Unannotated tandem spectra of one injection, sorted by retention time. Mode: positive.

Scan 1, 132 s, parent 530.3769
strong (>30%): 471.2940 530.3748
medium (5-30%): 341.3034
weak (<5%): 104.1079 274.2737 347.3108

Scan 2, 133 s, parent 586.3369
strong (>30%): 487.2369 551.4630 586.3410
medium (5-30%): 89.0602 133.0838 177.1147 235.1076 235.2046 279.2319 281.0713 281.2477 317.2690 371.2252 372.2285 373.2297 466.3352 487.4537 533.4562 546.3562 568.4128 569.4706
weak (<5%): 161.1340 178.1108 217.0969 217.1949 245.2317 253.2194 263.2332 297.2480 299.2624 373.2564 373.3055 523.4311 526.3154 526.3461 533.4364

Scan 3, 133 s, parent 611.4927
strong (>30%): 295.1943 551.4330
medium (5-30%): 524.3679 576.4674 594.4755 611.5002
weak (<5%): 184.0744 313.2025 355.2169 553.2475 558.4576

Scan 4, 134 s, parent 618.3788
strong (>30%): 88.1129 618.3738
medium (5-30%): 88.0774 119.0845 531.2736 558.4412 559.1625
weak (<5%): 339.2460 558.3466 616.4969

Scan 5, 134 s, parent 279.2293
strong (>30%): 98.9762 149.0231 158.9971 159.0325 201.0451
medium (5-30%): 173.0513 205.0849 219.0183 219.0533 219.0877
weak (<5%): 54.9896 57.0726 67.0587 81.0712 84.0797 88.1155 116.9890 121.0304 154.0769 171.0366 177.0049 196.1095 237.1378 237.1673 261.2216 262.1528

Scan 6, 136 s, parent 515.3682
strong (>30%): 515.3650
medium (5-30%): 100.1127 101.1130 247.1651 265.1754 273.1805 416.2212 455.1801
weak (<5%): 59.0643 83.0882 84.0977 119.0837 120.0905 135.0838 291.1840 291.1998 293.2083 301.2175 330.2151 398.2098 411.1745 415.2266 416.2006 432.1700 434.4219 444.3913 452.4108 453.1761 455.3169 473.2084 480.4247 498.3319 498.4043

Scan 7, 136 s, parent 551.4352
strong (>30%): 295.1943 534.2889 551.4328
medium (5-30%): 119.0854 120.0906 133.0675 184.0737 237.1630 238.1665 313.2016 491.2912 522.2703
weak (<5%): 59.0627 100.1186 104.1113 134.0671 236.1520 265.1366 280.1280 298.1441 309.1155 310.1399 399.1906 400.2120 412.1731 414.1957 414.2142 439.1488 452.2712 491.2508 506.3621 507.3740 521.2704 533.3625 533.4484

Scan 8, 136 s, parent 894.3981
strong (>30%): 638.1577 894.4003
medium (5-30%): 594.1691
weak (<5%): 521.1376 656.1620 656.1891

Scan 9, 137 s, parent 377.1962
strong (>30%): 256.9641 377.1948
medium (5-30%): 294.1452 295.1893
weak (<5%): 88.0751 88.1116 98.9742 147.0214 149.0210 274.9818 317.0138 317.0402

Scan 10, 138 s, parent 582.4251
strong (>30%): 524.3695
medium (5-30%): 184.0723 506.3583 582.4227
weak (<5%): 104.1076

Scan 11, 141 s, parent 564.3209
strong (>30%): 235.1484 331.1445 564.3215
medium (5-30%): 220.1240 223.1478 237.1624 465.2152
weak (<5%): 100.1118 216.1707 225.0657 281.1101 313.1277 313.1431 493.4157 505.2505 505.2701 523.1950 529.4277 547.4324

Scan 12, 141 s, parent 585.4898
strong (>30%): 133.0855 371.2286 372.2318
medium (5-30%): 89.0603 134.0896 177.1111 178.1156 221.1369 327.2040 527.3820 568.4520
weak (<5%): 222.1422 265.1633 283.1736 328.2072 526.3782 554.3375 583.5993

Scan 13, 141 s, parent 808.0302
strong (>30%): 546.3527
medium (5-30%): 487.2818 808.0334
weak (<5%): 104.1068 538.3901 547.3605

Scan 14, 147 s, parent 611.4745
strong (>30%): 524.3701
medium (5-30%): 184.0732 558.4590 576.4713 594.4784
weak (<5%): 279.2318 280.2327 327.2259 328.2289 404.3642 506.3634 526.2841 540.4415

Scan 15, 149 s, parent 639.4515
strong (>30%): 583.2465 639.4561
medium (5-30%): 526.1807 527.1866 582.2458 622.3146
weak (<5%): 337.0215 338.0276 339.0292 359.2151 359.2549 394.0908 395.0927 470.1239 471.1253

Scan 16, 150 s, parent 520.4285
strong (>30%): 321.0258 377.0915 433.1542 503.2314
medium (5-30%): 147.0219 503.4094
weak (<5%): 184.0761 323.2252 447.1731 459.2256 467.3831 485.4047 503.2995

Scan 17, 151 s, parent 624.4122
strong (>30%): 624.4119
medium (5-30%): 59.0632 184.0750 564.3264 589.4606 589.4876 607.4824
weak (<5%): 100.1124 101.1111 167.0689 212.9652 227.0451 291.1927 461.2509 465.3080 504.2971 520.2637 525.3933 561.4937 562.3134 562.3385 564.1892 564.3376 564.3954 589.4294 606.2986 617.4678

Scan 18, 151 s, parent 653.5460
strong (>30%): 637.3056 653.5428
medium (5-30%): 59.0630 88.1133 184.0737 581.2396
weak (<5%): 88.0764 100.1106 119.0843 123.0904 185.0777 186.0798 321.2071 371.2205 525.1790 525.1887 580.2316 580.3294 635.2794 636.2916

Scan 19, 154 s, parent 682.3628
strong (>30%): 682.3629
medium (5-30%): 581.2427 637.3040
weak (<5%): 337.0246 393.0852 469.1133 525.1804

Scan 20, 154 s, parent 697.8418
strong (>30%): 637.3039 638.3058 659.2844
medium (5-30%): 525.1768 581.2404 582.2457 638.1586 697.8461
weak (<5%): 100.1125 337.0246 393.0854 469.1183 526.1854 660.2986

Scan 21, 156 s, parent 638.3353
strong (>30%): 582.2458
medium (5-30%): 337.0246 393.0862 525.1781 526.1840 581.2423 621.3115
weak (<5%): 338.0275 394.0913 469.1183 470.1190

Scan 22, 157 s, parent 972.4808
strong (>30%): 637.3045 654.3322
medium (5-30%): 581.2429 638.3112 972.4798
weak (<5%): 525.1791 655.3380

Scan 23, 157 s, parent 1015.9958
strong (>30%): 659.2861 736.4072 1015.9974
medium (5-30%): 637.2980 638.3014 639.3130 660.2883 737.4166 738.4222
weak (<5%): 100.1128 581.2471 656.3292 739.4370

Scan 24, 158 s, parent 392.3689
strong (>30%): 149.0228 150.0252 392.3725
medium (5-30%): 89.0607 151.0966 167.0342 168.0365 195.1241 271.9431 280.1656 357.3017 375.3124
weak (<5%): 58.0746 71.0866 100.1118 114.1390 121.0320 133.0857 195.1148 196.1305 309.1471 309.1672 309.2033 311.2978 347.3198 350.2562 375.2196

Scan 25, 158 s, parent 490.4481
strong (>30%): 490.4451
medium (5-30%): 100.1131 309.2066 310.2141
weak (<5%): 83.0863 195.1272 369.2196 369.2385 370.2341 370.2548 370.2715 391.2859 391.3454 430.2674 488.8975

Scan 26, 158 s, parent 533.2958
strong (>30%): 119.0854 120.0886
medium (5-30%): 121.0920 133.0643 134.0679 135.0738 235.1493 236.1514 263.1309 264.1289 265.1361 280.1244 309.1219 397.1978 398.2078 399.2070 412.1801 413.1894 473.2062
weak (<5%): 111.0415 116.0595 117.0718 129.0517 157.0971 237.1653 243.1027 244.1120 262.1106 277.1171 281.1316 307.1194 308.1138 308.1371 531.5776

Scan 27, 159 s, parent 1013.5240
strong (>30%): 637.3039 736.4092 1013.5159
medium (5-30%): 581.2384 638.3041 654.3293 737.4115 974.9288
weak (<5%): 100.1123 525.1801 659.2886

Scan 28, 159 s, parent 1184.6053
strong (>30%): 531.2726 1184.5961
medium (5-30%): 397.1999 548.3002 637.3038 654.3257
weak (<5%): 119.0853 411.1791

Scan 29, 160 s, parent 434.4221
strong (>30%): 88.1135 434.4210
medium (5-30%): 88.0782 181.0835 417.3332
weak (<5%): 100.1137 280.1898 363.3181 374.2052 381.3204 416.3085

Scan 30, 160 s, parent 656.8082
strong (>30%): 583.2480 637.3072 639.3079
medium (5-30%): 525.1792 527.1821 581.2440 582.2452 584.2487 638.3078 640.3161 654.3310 656.8110
weak (<5%): 393.0885 394.0951 471.1184 526.1829 528.1856 648.2959

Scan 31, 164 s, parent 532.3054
strong (>30%): 119.0856 120.0888
medium (5-30%): 133.0644 134.0676 263.1273 264.1305 307.1176 308.1196 397.1992 398.2030 411.1795 412.1836 473.2986
weak (<5%): 135.0806 235.1479 236.1505 243.1003 244.1040

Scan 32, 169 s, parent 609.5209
strong (>30%): 59.0629 100.1119 184.0720 310.2814 489.2554 489.3235 549.3341 556.4465 574.4739 592.4695
medium (5-30%): 86.0947 88.1137 278.2088 279.2322 280.2389 295.2167 297.2463 298.2412 342.3026 408.2924 419.3576 487.4337 489.3383 507.3309 510.3952 522.4259 546.4471 547.3636 547.3896 549.3648 555.4482 564.4119 574.4478 591.3307 591.4691 592.3470

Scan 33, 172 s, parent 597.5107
strong (>30%): 59.0623 281.2463 317.2703 404.3592 561.4866 562.4909 579.4952 597.5146
medium (5-30%): 100.1128 137.0623 185.1177 199.1722 219.1736 263.2334 280.2441 293.2471 299.2630 403.3570 407.3830 455.1356 469.3673 526.4677 537.2826 543.4623 544.3655 544.4826 579.4435 580.4976 580.5201
weak (<5%): 161.0589 497.3535 525.4517 537.3658 595.3846

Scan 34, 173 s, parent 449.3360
strong (>30%): 59.0633
medium (5-30%): 265.1753 350.3471 366.1893 366.2001 431.3559
weak (<5%): 88.1115 107.0783 167.0695 215.0864 224.1426 267.1175

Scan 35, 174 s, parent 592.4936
strong (>30%): 557.4543 575.4663 592.4881
medium (5-30%): 279.2310 403.3565 433.1514 521.4337 539.4446 575.2967
weak (<5%): 59.0632 95.0861 119.0870 125.0945 265.2118 291.2233 389.3377 435.3482 441.3771 459.3727 461.3577 475.3789 493.3479 533.2844 534.3463

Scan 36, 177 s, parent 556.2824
strong (>30%): 539.2537
medium (5-30%): 159.0779 175.0171 223.0668 225.0564 231.0786 355.0693 356.0640 357.0666 371.0966 371.2209 372.1037 373.0968 483.1979 539.1624 539.4056
weak (<5%): 107.0511 185.0955 207.0326 224.0598 253.1251 266.9980 267.9998 287.1303 371.2363 372.0815 421.1862 422.1904 483.1779 521.1558 539.1196

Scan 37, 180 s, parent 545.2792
strong (>30%): 435.1690 545.2787
medium (5-30%): 183.0411 229.0025 379.1089
weak (<5%): 165.0331 485.1224

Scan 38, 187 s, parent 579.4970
strong (>30%): 561.4846 579.4910
medium (5-30%): 525.4741 543.4749
weak (<5%): 59.0639 97.1031 109.0991 139.1097 157.1078 184.0702 185.1218 279.2345 293.2538 335.2997 377.3880 400.3218 407.3729 480.3779 525.4550 544.4675 561.4495 562.4486

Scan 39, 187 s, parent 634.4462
strong (>30%): 617.1768 634.4525
medium (5-30%): 184.0717 572.1824 599.4887 617.2193
weak (<5%): 59.0635 100.1121 283.1051 300.1559 333.1580 367.2775 493.4111 499.1619 557.1724 557.2407 558.1806 616.4579 632.4257

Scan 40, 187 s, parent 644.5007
strong (>30%): 133.0843 459.2775 473.2599 585.3424 627.4380
medium (5-30%): 119.0828 177.1139 184.0696 265.1685 281.2404 299.1042 327.2912 345.2947 415.2461 415.2689 435.1705 531.2747 545.2602 545.2843 585.3668 626.4096 627.4680 627.5175
weak (<5%): 59.0698 87.0450

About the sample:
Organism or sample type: Homo sapiens
Study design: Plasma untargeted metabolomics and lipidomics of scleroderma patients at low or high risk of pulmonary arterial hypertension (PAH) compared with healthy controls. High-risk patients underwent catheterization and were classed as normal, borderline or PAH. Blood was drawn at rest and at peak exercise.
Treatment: peak exercise
Clinical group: healthy control
Method: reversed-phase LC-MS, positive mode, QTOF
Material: plasma
Dataset: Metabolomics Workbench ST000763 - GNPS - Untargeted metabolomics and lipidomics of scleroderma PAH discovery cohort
